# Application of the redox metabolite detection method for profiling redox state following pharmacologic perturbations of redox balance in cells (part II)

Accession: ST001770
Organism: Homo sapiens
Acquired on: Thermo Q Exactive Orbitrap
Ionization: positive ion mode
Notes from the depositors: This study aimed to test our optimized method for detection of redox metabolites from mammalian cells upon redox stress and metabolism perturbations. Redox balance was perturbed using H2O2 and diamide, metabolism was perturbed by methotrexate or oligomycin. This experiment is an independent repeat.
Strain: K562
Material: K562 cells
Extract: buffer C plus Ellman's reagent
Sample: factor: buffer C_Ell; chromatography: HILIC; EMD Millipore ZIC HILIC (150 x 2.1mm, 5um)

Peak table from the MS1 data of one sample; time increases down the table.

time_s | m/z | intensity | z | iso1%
553 | 126.016 | 4.9e5 | - | -
553 | 147.064 | 4.8e5 | - | -
553 | 199.180 | 4.7e5 | - | -
553 | 708.129 | 4.5e5 | - | -
553 | 583.115 | 2.8e5 | - | -
553 | 112.039 | 2.6e5 | - | -
553 | 147.321 | 2.5e5 | - | -
555 | 210.061 | 3.5e5 | - | -
555 | 774.076 | 2.8e5 | - | -
555 | 228.232 | 2.4e5 | - | -
557 | 127.021 | 8.6e5 | - | -
557 | 143.048 | 6.3e5 | - | -
557 | 133.067 | 6.1e5 | - | -
557 | 883.146 | 5.7e5 | - | -
557 | 130.057 | 4.3e5 | - | -
557 | 127.019 | 4.0e5 | - | -
557 | 132.102 | 2.6e5 | - | -
557 | 100.112 | 1.8e5 | - | -
559 | 633.118 | 9.3e5 | - | -
559 | 258.075 | 8.6e5 | - | -
559 | 758.132 | 7.1e5 | - | -
559 | 85.028 | 5.3e5 | - | -
559 | 751.093 | 5.2e5 | - | -
559 | 265.114 | 4.5e5 | - | -
559 | 323.144 | 4.4e5 | - | -
559 | 775.071 | 3.9e5 | - | -
559 | 113.107 | 3.7e5 | - | -
559 | 279.159 | 2.9e5 | - | -
559 | 383.090 | 2.6e5 | - | -
559 | 130.090 | 2.6e5 | - | -
559 | 525.044 | 2.6e5 | - | -
559 | 126.028 | 2.5e5 | - | -
559 | 340.000 | 1.9e5 | - | -
559 | 187.126 | 1.9e5 | - | -
559 | 420.318 | 1.9e5 | - | -
559 | 301.187 | 1.7e5 | - | -
562 | 134.058 | 9.5e5 | - | -
562 | 133.066 | 6.6e5 | - | -
562 | 113.023 | 6.5e5 | - | -
562 | 473.119 | 5.7e5 | - | -
562 | 868.867 | 3.8e5 | - | -
562 | 304.113 | 3.3e5 | - | -
562 | 133.101 | 3.2e5 | - | -
562 | 449.050 | 2.0e5 | - | -
562 | 97.028 | 1.9e5 | - | -
562 | 493.111 | 1.8e5 | - | -
562 | 209.077 | 1.1e5 | - | -
562 | 151.097 | 1.1e5 | - | -
564 | 72.044 | 6.8e5 | - | -
564 | 266.087 | 5.8e5 | - | -
564 | 111.008 | 4.7e5 | - | -
564 | 233.077 | 3.8e5 | - | -
564 | 368.082 | 3.7e5 | - | -
564 | 301.114 | 2.4e5 | - | -
564 | 365.130 | 1.8e5 | - | -
564 | 786.598 | 1.2e5 | - | -
566 | 273.018 | 5.9e5 | - | -
566 | 391.018 | 5.1e5 | - | -
566 | 868.365 | 3.3e5 | - | -
566 | 361.171 | 3.0e5 | - | -
566 | 377.029 | 2.5e5 | - | -
566 | 258.520 | 2.3e5 | - | -
566 | 449.037 | 2.3e5 | - | -
566 | 351.055 | 2.3e5 | - | -
566 | 172.060 | 2.2e5 | - | -
566 | 115.039 | 2.2e5 | - | -
566 | 258.054 | 1.7e5 | - | -
566 | 268.102 | 1.4e5 | - | -
566 | 332.923 | 1.2e5 | - | -
568 | 159.029 | 8.8e5 | - | -
568 | 375.053 | 8.2e5 | - | -
568 | 375.040 | 5.9e5 | - | -
568 | 551.073 | 5.9e5 | 1 | 31
568 | 361.057 | 5.4e5 | - | -
568 | 383.038 | 4.9e5 | - | -
568 | 284.028 | 4.3e5 | - | -
568 | 263.087 | 3.8e5 | - | -
568 | 500.055 | 3.7e5 | - | -
568 | 589.282 | 3.4e5 | - | -
568 | 516.033 | 3.3e5 | - | -
568 | 144.982 | 3.1e5 | - | -
568 | 372.044 | 3.0e5 | - | -
568 | 231.097 | 2.9e5 | - | -
568 | 101.060 | 2.5e5 | - | -
568 | 222.097 | 2.4e5 | - | -
568 | 210.087 | 2.2e5 | - | -
568 | 256.013 | 2.0e5 | - | -
568 | 214.995 | 1.9e5 | - | -
568 | 111.092 | 1.9e5 | - | -
568 | 156.070 | 1.9e5 | - | -
568 | 119.090 | 1.8e5 | - | -
568 | 228.111 | 1.8e5 | - | -
568 | 101.017 | 1.5e5 | - | -
568 | 219.174 | 1.1e5 | - | -
570 | 567.050 | 7.7e5 | 1 | 27
570 | 263.073 | 7.3e5 | - | -
570 | 162.076 | 7.2e5 | - | -
570 | 239.139 | 5.9e5 | - | -
570 | 244.165 | 5.6e5 | - | -
570 | 333.102 | 4.8e5 | - | -
570 | 333.069 | 4.7e5 | - | -
570 | 267.097 | 4.5e5 | - | -
570 | 232.042 | 3.8e5 | - | -
570 | 760.582 | 3.5e5 | 1 | 41
570 | 274.103 | 3.4e5 | - | -
570 | 281.061 | 3.3e5 | - | -
570 | 234.077 | 3.3e5 | - | -
570 | 219.097 | 3.1e5 | - | -
570 | 144.066 | 2.8e5 | - | -
570 | 279.101 | 2.5e5 | - | -
570 | 118.079 | 2.4e5 | - | -
570 | 111.075 | 2.2e5 | - | -
570 | 869.369 | 2.1e5 | - | -
570 | 214.986 | 2.0e5 | - | -
570 | 373.037 | 2.0e5 | - | -
570 | 227.102 | 1.9e5 | - | -
570 | 194.117 | 1.9e5 | - | -
570 | 252.997 | 1.9e5 | - | -
570 | 356.279 | 1.9e5 | - | -
570 | 495.138 | 1.7e5 | - | -
570 | 433.330 | 1.6e5 | - | -
570 | 360.149 | 1.6e5 | - | -
570 | 83.271 | 1.5e5 | - | -
570 | 359.192 | 1.5e5 | - | -
570 | 83.060 | 1.3e5 | - | -
572 | 190.107 | 4.1e5 | - | -
572 | 277.199 | 3.3e5 | - | -
572 | 338.341 | 2.8e5 | - | -
572 | 536.165 | 2.5e5 | - | -
572 | 122.096 | 1.6e5 | - | -
572 | 462.146 | 1.4e5 | - | -
574 | 202.180 | 6.0e5 | - | -
577 | 184.416 | 4.5e5 | - | -
579 | 582.210 | 9.4e5 | - | -
581 | 572.186 | 7.5e5 | - | -
581 | 183.734 | 6.3e5 | - | -
581 | 353.123 | 6.2e5 | - | -
581 | 71.073 | 4.4e5 | - | -
581 | 378.123 | 4.3e5 | - | -
581 | 166.062 | 3.5e5 | - | -
583 | 367.170 | 7.8e5 | - | -
583 | 91.784 | 4.8e5 | - | -
585 | 148.067 | 7.4e5 | - | -
585 | 154.074 | 4.8e5 | - | -
589 | 871.198 | 5.2e5 | - | -
592 | 376.026 | 9.3e5 | - | -
592 | 184.416 | 3.3e5 | - | -
592 | 116.071 | 2.7e5 | - | -
592 | 272.999 | 2.3e5 | - | -
592 | 345.105 | 2.0e5 | - | -
594 | 505.030 | 9.4e5 | - | -
594 | 170.092 | 4.6e5 | - | -
594 | 76.459 | 3.8e5 | - | -
594 | 74.024 | 3.3e5 | - | -
594 | 837.146 | 3.0e5 | - | -
594 | 279.159 | 2.5e5 | - | -
594 | 76.458 | 2.4e5 | - | -
594 | 285.119 | 1.9e5 | - | -
594 | 442.037 | 1.5e5 | - | -
596 | 274.068 | 5.9e5 | - | -
596 | 716.155 | 3.3e5 | - | -
596 | 228.232 | 2.6e5 | - | -
596 | 126.266 | 2.0e5 | - | -
598 | 165.088 | 4.6e5 | - | -
598 | 120.065 | 2.8e5 | - | -
598 | 611.101 | 2.6e5 | - | -
598 | 88.076 | 2.5e5 | - | -
598 | 195.123 | 2.3e5 | - | -
598 | 148.080 | 1.8e5 | - | -
598 | 475.094 | 1.8e5 | - | -
598 | 664.115 | 1.7e5 | - | -
600 | 328.011 | 2.2e5 | - | -
600 | 271.103 | 1.9e5 | - | -
600 | 450.005 | 1.7e5 | - | -
600 | 277.150 | 1.6e5 | - | -
600 | 241.154 | 1.1e5 | - | -
602 | 448.047 | 8.0e5 | 1 | 18
602 | 184.139 | 6.2e5 | - | -
602 | 310.113 | 5.0e5 | - | -
602 | 420.331 | 3.9e5 | - | -
602 | 522.136 | 2.4e5 | - | -
602 | 192.050 | 1.6e5 | - | -
602 | 82.014 | 1.0e5 | - | -
604 | 339.069 | 9.4e5 | - | -
604 | 927.140 | 6.6e5 | - | -
604 | 760.583 | 4.4e5 | 1 | 41
604 | 550.106 | 3.6e5 | - | -
604 | 544.121 | 2.6e5 | - | -
604 | 252.997 | 2.3e5 | - | -
604 | 417.090 | 1.7e5 | - | -
604 | 367.113 | 1.3e5 | - | -
604 | 151.096 | 1.0e5 | - | -
604 | 343.164 | 9.7e4 | - | -
607 | 845.148 | 9.5e5 | - | -
607 | 234.025 | 9.1e5 | - | -
607 | 656.096 | 7.7e5 | - | -
607 | 343.112 | 6.4e5 | - | -
607 | 325.101 | 6.3e5 | - | -
607 | 606.144 | 6.1e5 | - | -
607 | 639.072 | 3.5e5 | - | -
